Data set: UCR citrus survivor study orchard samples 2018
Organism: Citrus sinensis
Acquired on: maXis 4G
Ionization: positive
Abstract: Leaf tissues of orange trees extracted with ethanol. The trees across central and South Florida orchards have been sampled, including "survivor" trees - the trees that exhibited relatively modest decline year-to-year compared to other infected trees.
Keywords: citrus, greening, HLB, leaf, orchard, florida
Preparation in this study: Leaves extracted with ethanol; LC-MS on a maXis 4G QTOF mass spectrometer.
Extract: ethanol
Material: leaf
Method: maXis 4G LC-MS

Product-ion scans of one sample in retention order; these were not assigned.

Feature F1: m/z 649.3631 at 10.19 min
105.0336 24
118.0929 2
157.0976 2
166.0595 3
241.1013 2
254.0727 3
254.1179 100
255.1245 11
265.1398 3
298.9921 3
311.1138 2
323.0953 3
324.0926 3
324.1459 2
339.2186 3
349.1388 4
352.1409 3
396.2521 5
399.0748 2
405.2431 2
513.2462 4
527.2948 3
575.2469 2
587.1866 3
611.3469 2
647.3120 3
647.4412 6
647.4802 6

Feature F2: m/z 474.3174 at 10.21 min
97.0604 3
133.0881 6
145.1011 4
147.1152 11
154.1324 4
161.1306 6
175.0964 5
177.1193 3
191.1818 3
201.1707 3
213.0550 5
214.0597 4
229.1050 4
249.1764 4
258.2354 3
267.1795 4
279.1187 3
285.2235 4
297.0784 4
316.9607 4
337.1643 3
345.2115 3
356.1869 3
357.3496 3
420.2122 3
451.6775 3
472.2169 3
474.3161 100

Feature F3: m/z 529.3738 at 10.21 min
85.0645 9
95.0816 6
111.0458 6
119.0781 6
146.0590 7
161.1317 26
165.1732 6
184.2034 5
189.0557 21
229.0910 6
251.0755 9
265.0788 9
282.0295 6
353.2162 5
365.1394 23
370.1101 7
370.9629 7
425.2118 47
426.2074 19
427.2216 7
439.3940 6
459.2558 7
469.2079 6
526.5606 8
527.2783 87
527.3378 6
527.8241 6
529.3694 100

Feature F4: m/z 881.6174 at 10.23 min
157.1001 2
185.0580 3
213.0539 7
226.9385 2
324.1477 2
333.1235 2
341.2389 2
381.2954 2
385.1315 2
424.1240 2
425.2461 2
426.2142 3
445.2690 2
453.1750 2
507.1613 2
523.2812 2
527.2788 4
621.5190 2
651.1898 2
658.2701 2
659.2645 3
830.3602 2
873.4820 2
877.6710 2
878.4001 3
878.6702 2
879.3529 4
881.6182 100

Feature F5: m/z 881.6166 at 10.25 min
123.0815 2
162.9029 3
229.0917 3
381.2998 11
382.3074 4
425.2107 5
469.2052 2
521.2399 2
521.3794 2
523.3789 5
527.2828 5
528.2772 4
535.8436 2
553.2341 2
591.2642 4
592.2761 3
596.1580 2
658.2802 2
659.2914 2
718.9623 2
878.3987 2
878.5519 2
878.6653 3
879.3605 4
879.4780 3
879.5668 4
879.6698 4
881.6179 100

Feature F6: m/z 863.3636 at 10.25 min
112.0270 18
131.0051 19
181.0797 15
213.0679 22
214.0612 15
227.1258 18
229.0871 62
282.1439 19
323.2289 30
363.0708 16
381.2942 63
390.1879 16
444.2293 25
454.3003 15
475.2126 20
503.3722 48
504.3682 15
507.3378 44
507.8393 20
509.2632 17
553.2146 16
575.2695 100
576.2490 22
616.1938 17
635.2877 41
636.2891 36
845.7532 17
863.3721 38

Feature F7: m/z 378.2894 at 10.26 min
81.0687 3
83.0882 3
97.0968 3
112.0274 13
131.0004 9
132.9960 3
149.0073 5
221.1612 3
223.0498 4
243.0665 3
245.1570 11
257.0792 11
259.0949 7
268.1646 3
271.0954 4
285.2787 3
313.1446 27
323.2240 12
327.2164 3
341.2373 16
341.3016 7
343.3133 3
359.2493 5
360.0882 3
360.2497 3
376.2801 3
376.3208 3
378.2893 100

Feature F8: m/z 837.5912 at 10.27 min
169.0894 1
265.0801 1
307.1085 1
381.2997 5
382.2954 2
433.2046 1
475.3217 1
476.2589 2
476.3103 1
477.3364 4
477.8304 1
478.2246 1
478.2579 1
478.3233 1
479.3476 6
480.3492 1
481.3225 2
481.3718 3
482.3657 1
484.7968 1
485.3502 1
575.4938 1
655.1621 1
673.2881 2
773.5483 1
833.6556 2
835.4838 1
837.5927 100

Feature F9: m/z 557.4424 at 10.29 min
83.0828 3
101.0729 2
112.0302 4
131.0006 5
137.0539 2
217.1435 4
223.0463 3
245.1573 9
246.1605 2
259.1902 4
313.1669 2
323.2262 14
341.2331 9
341.3084 4
359.2372 5
378.2880 100
378.7931 53
379.2226 3
379.2943 6
379.8017 4
387.2917 4
398.7948 3
399.3082 5
415.2680 4
554.7435 3
555.2739 3
555.3842 4
557.4419 11

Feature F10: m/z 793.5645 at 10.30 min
109.0269 1
123.0807 1
163.1497 1
229.0916 1
235.0930 1
239.0718 1
253.0835 1
259.1013 1
261.1088 1
293.1560 1
313.0156 1
337.2591 1
341.2421 1
359.2500 1
381.2930 1
402.1864 1
437.1958 1
439.2664 1
463.3517 1
468.3587 1
496.3052 1
633.4898 1
755.5747 1
767.4721 1
789.6187 1
790.4002 1
790.6055 1
793.5645 100

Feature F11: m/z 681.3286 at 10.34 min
89.0586 14
193.1884 10
237.1422 8
311.1445 9
339.1316 8
356.1190 8
381.2234 9
403.1859 10
430.1952 8
431.1900 9
448.2205 17
460.2277 13
473.2077 11
476.2173 8
487.2095 23
491.2409 11
530.2227 12
545.2169 8
548.2364 17
554.5178 17
575.2672 100
576.2679 41
577.2565 20
635.2900 93
636.2963 61
637.3057 15
679.3609 8
681.3353 22

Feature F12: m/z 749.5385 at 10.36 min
98.0693 3
118.0900 2
145.0234 2
148.9959 4
181.0807 2
189.1623 4
207.0788 2
207.1830 2
221.1551 2
225.0943 2
230.0853 3
259.2094 2
277.2218 2
295.0581 2
295.0898 2
349.1522 3
351.2227 2
393.1874 3
453.2286 2
495.3935 2
573.2433 2
580.7155 2
585.3848 2
599.5019 4
651.4907 2
747.4825 17
747.8339 2
749.5394 100

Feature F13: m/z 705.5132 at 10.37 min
259.0964 2
260.1055 1
349.1295 1
467.3515 1
576.5068 1
635.2782 1
703.4844 1
705.5127 100

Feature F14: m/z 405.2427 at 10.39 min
119.0858 2
130.0662 1
155.0883 2
169.0730 1
177.1633 2
183.0470 1
186.0670 3
187.1211 2
196.9946 1
211.0777 3
213.0572 2
227.0714 11
243.1008 38
244.1052 5
279.1139 2
281.1291 1
282.1252 2
287.1748 2
291.1385 2
307.1396 2
334.1251 2
357.1855 2
362.0549 2
373.2120 2
388.0486 2
403.1901 5
403.3149 2
405.2427 100

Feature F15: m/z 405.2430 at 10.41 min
103.0396 4
152.9929 3
153.0923 5
153.8127 3
163.0696 2
173.9801 2
185.0626 3
187.1246 3
197.0615 3
214.0667 5
221.0744 3
227.0719 16
228.0726 8
243.0995 31
244.1052 5
245.1197 3
255.1255 2
323.1936 3
335.0351 3
335.1262 4
336.1288 3
336.2194 3
353.1443 3
357.1860 3
362.9145 2
403.1476 7
403.1884 7
405.2448 100

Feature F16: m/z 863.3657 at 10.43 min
185.0564 7
213.0564 30
445.2093 5
447.2211 9
448.2189 6
462.1983 6
475.2129 7
487.2070 7
501.2256 9
502.2306 7
503.2166 8
529.2197 8
535.2303 8
547.2343 8
557.2260 6
575.2654 64
576.2693 24
577.2754 6
603.2651 19
604.2548 11
605.2581 8
635.2881 61
636.2953 35
637.2971 26
831.3344 17
832.3345 11
860.4802 7
863.3673 100

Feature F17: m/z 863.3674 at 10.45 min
139.1101 16
213.0566 28
224.1004 14
335.2175 11
381.2212 12
400.8455 11
409.3495 13
415.1885 13
426.3499 27
446.2103 18
460.2280 12
475.2083 26
476.2217 16
502.1891 18
510.4836 13
528.4977 17
531.2449 15
575.2604 75
576.2632 36
590.2427 14
603.2543 13
604.2676 19
635.2813 48
635.3027 43
636.2976 35
831.3245 28
832.3516 23
863.3652 100

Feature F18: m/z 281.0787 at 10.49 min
81.0702 11
82.9432 8
111.1137 7
125.1322 15
160.0570 11
174.9056 12
177.1663 10
184.1702 6
184.8839 6
197.1906 9
224.0982 9
232.0635 7
247.2441 6
261.2008 9
265.2537 5
274.8037 7
281.0814 100

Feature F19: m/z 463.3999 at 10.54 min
89.0588 100
91.0744 11
99.1188 12
109.1048 23
123.1181 11
127.0787 11
128.0429 13
129.0928 11
133.0845 49
134.0893 11
141.0897 12
167.0338 11
175.1084 11
177.1143 21
177.1654 11
225.2666 10
239.1488 39
313.3123 20
341.3173 27
345.2055 13
381.3403 11
397.2976 11
401.3914 12
443.3872 29
445.3571 11
461.2514 17
461.3339 12
463.4019 88

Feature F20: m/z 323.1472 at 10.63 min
83.0849 6
117.0375 9
151.0930 7
151.1446 7
155.1496 8
163.1482 7
165.0183 7
199.0382 7
199.0723 10
201.0633 7
203.1923 7
211.0742 17
213.0535 12
231.0665 7
239.0717 24
241.0470 16
243.1002 7
267.0654 6
271.0903 17
280.1650 7
281.0799 75
285.1077 12
290.1955 7
297.1078 10
299.0889 8
300.2051 8
303.0174 7
323.1458 100

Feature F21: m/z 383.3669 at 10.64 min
81.0686 16
83.0847 8
119.0825 7
121.0620 12
123.0390 9
135.1200 16
137.0573 7
147.0809 10
147.1162 13
161.1310 12
191.1880 7
197.0799 10
207.1509 7
229.0510 7
237.1048 13
257.0778 27
258.0857 9
259.0978 7
271.0967 13
272.1352 7
313.1425 100
314.1467 13
337.9882 7
344.0938 7
363.2827 8
381.1963 13
381.2992 11
383.3638 30

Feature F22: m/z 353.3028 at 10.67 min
95.0510 4
111.0579 4
121.1046 4
131.0852 4
139.0709 5
163.0745 6
177.1605 6
179.0706 3
192.0784 5
193.0822 5
196.1835 4
235.1256 5
237.1146 6
244.2143 4
300.1787 6
313.2868 6
314.2972 6
322.1145 5
324.0813 5
329.1824 6
331.3073 16
333.3130 4
335.3363 4
349.0616 4
350.1860 5
351.1003 5
351.1832 9
353.3047 100

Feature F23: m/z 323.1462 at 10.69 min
123.1119 7
154.0755 10
157.0663 8
183.0833 10
184.9808 9
188.0447 8
212.0820 9
213.0516 11
218.1215 9
223.1114 8
227.0706 14
239.0693 12
241.0463 16
241.0871 11
261.1778 8
267.1790 8
269.1187 11
270.1812 10
271.0948 10
278.6922 8
279.1881 7
281.0779 53
285.1185 9
290.1944 27
291.1950 8
297.1096 48
299.0868 32
323.1454 100

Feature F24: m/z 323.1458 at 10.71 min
155.0895 12
183.0816 9
187.0726 16
189.0508 10
200.0892 15
203.0378 11
205.0865 12
211.0732 10
213.0863 11
217.1247 10
225.0968 10
239.0658 15
241.0495 47
255.0698 11
261.8916 10
271.0980 22
279.1621 12
281.0796 57
281.1129 11
282.0748 10
285.1064 13
290.1996 21
297.1103 24
299.0836 11
300.2079 9
301.7053 14
321.1386 22
323.1495 100

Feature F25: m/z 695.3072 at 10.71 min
135.1228 7
155.0663 8
281.1812 9
342.1524 8
370.1380 8
391.2903 8
396.2438 13
407.2270 8
439.2333 18
439.2643 19
453.2034 8
467.3571 9
480.2126 8
489.2171 13
495.1371 7
505.1894 10
507.2379 15
508.2471 8
537.2775 10
579.2585 7
590.2461 12
593.2725 11
608.2988 42
635.2892 15
649.2690 13
650.2618 9
692.3983 9
695.3062 100

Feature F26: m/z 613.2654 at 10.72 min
177.0538 17
250.1480 5
339.1548 6
353.1684 5
360.1960 4
363.1616 5
366.1942 4
367.1658 5
369.2101 10
391.1877 4
397.2058 6
407.1792 4
420.1946 6
425.1941 19
452.2134 5
453.2327 7
458.2485 5
497.2554 8
498.2587 7
526.2581 25
527.2675 12
553.2452 21
554.2504 11
610.3140 6
610.4426 6
611.0628 6
611.4771 5
613.2639 100

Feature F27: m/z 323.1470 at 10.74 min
85.1043 10
123.0860 15
155.0860 41
159.0889 10
183.0841 31
197.0603 19
197.0971 10
205.0624 10
211.0748 23
213.0529 14
222.0699 10
225.0884 11
226.0652 11
227.0712 17
237.1086 10
239.0698 31
241.0530 24
255.0671 11
269.0785 10
271.0956 23
281.0780 64
282.0830 26
285.1055 20
290.2021 14
297.1123 29
311.0274 10
311.1327 12
323.1465 100

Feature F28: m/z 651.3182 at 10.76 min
83.0879 15
405.1989 11
407.2232 50
420.2193 14
421.2393 39
422.2466 57
434.2348 12
461.1904 15
473.1948 17
475.2074 11
476.2148 12
477.2242 21
503.2513 13
521.2700 12
522.4189 30
523.4216 12
549.2863 14
550.2749 12
559.2757 17
578.2930 44
579.2908 30
580.2896 15
605.2802 26
607.3307 77
608.3350 14
649.4346 20
649.4913 20
651.3176 100

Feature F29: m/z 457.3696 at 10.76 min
95.0873 6
105.0749 5
109.1041 6
137.1331 21
139.0758 8
147.1180 15
179.1055 6
203.1779 8
217.1200 7
221.1481 8
223.1595 5
228.0744 6
229.0881 6
243.2112 8
269.1707 6
275.2375 6
301.2206 13
306.0943 6
353.1591 5
411.3545 13
412.3626 13
439.3553 75
440.3614 22
441.3644 8
455.2290 6
455.3636 11
455.3967 6
457.3686 100

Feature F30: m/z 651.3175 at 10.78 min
123.0826 15
177.1109 16
307.1639 19
371.2036 18
406.2147 19
407.2182 26
408.2272 17
421.2430 31
422.2469 35
461.2009 17
473.2339 18
475.2104 18
476.2184 20
477.2286 27
503.2357 16
505.2509 19
559.2786 23
560.2859 17
575.2551 26
578.2879 83
605.2822 21
607.3378 36
619.2537 22
648.4079 17
649.2894 16
649.4321 16
649.4898 15
651.3168 100
